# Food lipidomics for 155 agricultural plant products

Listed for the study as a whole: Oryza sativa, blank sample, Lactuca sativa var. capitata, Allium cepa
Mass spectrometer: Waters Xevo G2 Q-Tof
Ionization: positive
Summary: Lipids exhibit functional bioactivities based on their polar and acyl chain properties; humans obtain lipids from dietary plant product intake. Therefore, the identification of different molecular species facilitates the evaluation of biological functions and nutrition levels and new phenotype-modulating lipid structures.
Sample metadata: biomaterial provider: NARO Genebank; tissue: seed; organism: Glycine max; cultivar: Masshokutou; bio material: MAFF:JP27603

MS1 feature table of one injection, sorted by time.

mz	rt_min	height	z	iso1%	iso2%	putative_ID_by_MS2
317.1147	0.25	3.7e3	-	-	-
579.1508	0.25	3.6e3	-	-	-
283.0943	0.25	2.5e3	-	-	-
104.1071	0.27	1.1e5	1	6	-
291.0865	0.27	2.3e4	1	16	-
433.1129	0.27	8.8e3	1	19	-
130.1593	0.27	7.3e3	-	-	-
156.0423	0.27	6.3e3	-	-	-
485.0838	0.27	3.9e3	-	-	-
195.1237	0.27	3.4e3	-	-	-
327.0267	0.29	2.6e4	1	16	-
293.0208	0.29	8.7e3	-	-	-
329.0381	0.29	5.8e3	-	-	-
151.0976	0.29	2.7e3	-	-	-
268.1033	0.31	7.9e3	-	-	-
192.0771	0.31	6.1e3	-	-	-
175.1194	0.31	5.1e3	-	-	-
417.1176	0.31	4.8e3	1	17	-
289.0709	0.33	1.1e4	1	15	-
197.1173	0.33	4.9e3	-	-	-
285.0757	0.35	1.0e4	1	17	-	C16H13O5+
440.2475	0.35	4.1e3	1	17	-
255.0655	0.36	3.4e4	1	18	3
171.1486	0.37	5.3e3	1	19	-
271.0603	0.38	1.0e4	1	20	-
205.1434	0.42	3.5e3	-	-	-
226.1799	0.44	2.8e3	-	-	-
228.1961	0.45	2.1e4	1	13	-
227.1284	0.45	2.8e3	-	-	-
229.1970	0.46	3.8e3	-	-	-
227.1282	0.82	3.1e3	1	17	-
144.9827	0.90	3.3e3	-	-	-
279.1594	1.14	3.4e3	-	-	-
227.1284	1.24	2.9e3	-	-	-
149.0239	1.31	7.2e3	1	11	-
267.1711	1.32	2.7e3	-	-	-
279.1588	1.34	1.1e4	1	20	-
205.0863	1.36	4.6e3	-	-	-
518.3227	1.40	8.8e3	1	33	-
518.3277	1.46	2.4e3	-	-	-
